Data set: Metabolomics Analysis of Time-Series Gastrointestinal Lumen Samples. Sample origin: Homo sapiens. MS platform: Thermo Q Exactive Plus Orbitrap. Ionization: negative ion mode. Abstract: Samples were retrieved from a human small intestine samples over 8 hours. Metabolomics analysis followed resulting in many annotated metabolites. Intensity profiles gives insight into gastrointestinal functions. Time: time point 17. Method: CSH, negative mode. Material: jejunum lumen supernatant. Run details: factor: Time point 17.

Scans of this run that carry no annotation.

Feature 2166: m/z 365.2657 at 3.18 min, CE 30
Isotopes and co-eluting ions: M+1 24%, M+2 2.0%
<masses>283.263 365.266</masses>
<heights>1.00 0.19</heights>

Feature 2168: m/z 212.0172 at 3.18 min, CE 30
<masses>92.049 134.026 136.042 141.000 146.096 148.111 156.011</masses>
<heights>0.32 0.07 0.23 0.34 0.48 1.00 0.20</heights>

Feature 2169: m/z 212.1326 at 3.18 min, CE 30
<masses>92.049 134.026 136.042 141.000 146.096 148.112 156.011</masses>
<heights>0.30 0.06 0.21 0.30 0.42 1.00 0.21</heights>

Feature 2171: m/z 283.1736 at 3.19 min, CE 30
<masses>283.189 283.206 283.263</masses>
<heights>0.01 0.01 1.00</heights>

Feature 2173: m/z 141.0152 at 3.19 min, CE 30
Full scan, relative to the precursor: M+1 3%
<masses>135.772 136.948</masses>
<heights>1.00 0.87</heights>

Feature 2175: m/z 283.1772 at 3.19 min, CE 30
<masses>70.814</masses>
<heights>1.00</heights>

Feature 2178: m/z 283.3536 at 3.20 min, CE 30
<masses>70.814</masses>
<heights>1.00</heights>

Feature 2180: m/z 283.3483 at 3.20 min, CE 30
<masses>70.814</masses>
<heights>1.00</heights>

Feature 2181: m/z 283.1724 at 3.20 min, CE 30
<masses>70.814</masses>
<heights>1.00</heights>

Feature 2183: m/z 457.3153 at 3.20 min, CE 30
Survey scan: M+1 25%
<masses>121.879 154.946 172.956 208.764 246.817 253.276 283.264 320.771 345.752</masses>
<heights>0.07 0.96 1.00 0.06 0.06 0.06 0.27 0.07 0.06</heights>

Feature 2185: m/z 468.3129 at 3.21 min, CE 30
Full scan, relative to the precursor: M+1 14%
<masses>283.263</masses>
<heights>1.00</heights>

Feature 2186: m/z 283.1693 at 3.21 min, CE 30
<masses>283.189 283.206 283.263 283.340 283.349</masses>
<heights>0.01 0.01 1.00 0.01 0.01</heights>

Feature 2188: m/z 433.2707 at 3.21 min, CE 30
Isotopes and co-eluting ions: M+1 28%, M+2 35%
<masses>101.919 241.733 283.262 351.247</masses>
<heights>0.22 0.22 1.00 0.28</heights>

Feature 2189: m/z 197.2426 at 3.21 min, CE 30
<masses>80.438 127.342 128.585</masses>
<heights>0.98 0.89 1.00</heights>

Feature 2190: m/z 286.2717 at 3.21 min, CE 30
<masses>71.566 198.098 286.272</masses>
<heights>0.01 0.01 1.00</heights>

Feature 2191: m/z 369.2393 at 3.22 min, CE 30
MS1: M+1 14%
<masses>96.969 149.868 155.891 164.922 323.330</masses>
<heights>0.53 0.59 0.55 0.48 1.00</heights>

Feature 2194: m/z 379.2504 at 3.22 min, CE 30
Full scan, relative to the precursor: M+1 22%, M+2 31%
<masses>283.263</masses>
<heights>1.00</heights>

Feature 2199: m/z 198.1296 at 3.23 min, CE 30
<masses>132.080 134.096 140.138 171.822</masses>
<heights>0.93 1.00 0.64 0.59</heights>

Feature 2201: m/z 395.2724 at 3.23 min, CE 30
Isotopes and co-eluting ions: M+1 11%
<masses>95.451 203.055 258.294 312.594</masses>
<heights>0.60 1.00 0.68 0.64</heights>

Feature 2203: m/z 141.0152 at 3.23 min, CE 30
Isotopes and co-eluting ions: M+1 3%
<masses>86.322 101.200</masses>
<heights>1.00 0.92</heights>

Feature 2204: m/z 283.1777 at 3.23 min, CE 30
<masses>197.827</masses>
<heights>1.00</heights>

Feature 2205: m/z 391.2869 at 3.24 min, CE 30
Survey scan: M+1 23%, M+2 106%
<masses>79.153 93.042 94.227 197.462 197.480 311.830 377.516</masses>
<heights>0.21 0.18 0.17 0.21 1.00 0.22 0.17</heights>

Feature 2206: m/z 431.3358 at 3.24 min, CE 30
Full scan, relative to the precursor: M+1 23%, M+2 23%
<masses>184.088 203.058 249.928 385.347</masses>
<heights>0.62 1.00 0.68 0.74</heights>

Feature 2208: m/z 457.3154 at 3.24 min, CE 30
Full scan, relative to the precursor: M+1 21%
<masses>154.946 172.956 283.263</masses>
<heights>0.65 1.00 0.18</heights>

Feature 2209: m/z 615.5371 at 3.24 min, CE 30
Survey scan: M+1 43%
<masses>283.263</masses>
<heights>1.00</heights>

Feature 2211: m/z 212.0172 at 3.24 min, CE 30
<masses>92.049 93.033 134.027 136.042 141.000 146.096 148.111 156.011</masses>
<heights>0.31 0.05 0.05 0.24 0.36 0.48 1.00 0.21</heights>

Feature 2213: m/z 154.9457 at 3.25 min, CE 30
<masses>72.991 154.946</masses>
<heights>0.01 1.00</heights>

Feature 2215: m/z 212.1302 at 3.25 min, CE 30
<masses>92.049 134.027 136.042 141.000 146.096 148.112 156.011</masses>
<heights>0.29 0.05 0.25 0.32 0.45 1.00 0.19</heights>

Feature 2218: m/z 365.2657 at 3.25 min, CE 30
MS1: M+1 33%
<masses>283.263 365.266</masses>
<heights>1.00 0.20</heights>

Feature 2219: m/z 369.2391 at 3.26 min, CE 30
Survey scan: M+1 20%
<masses>197.830 304.199 331.118 331.772 335.065</masses>
<heights>1.00 0.23 0.19 0.21 0.18</heights>
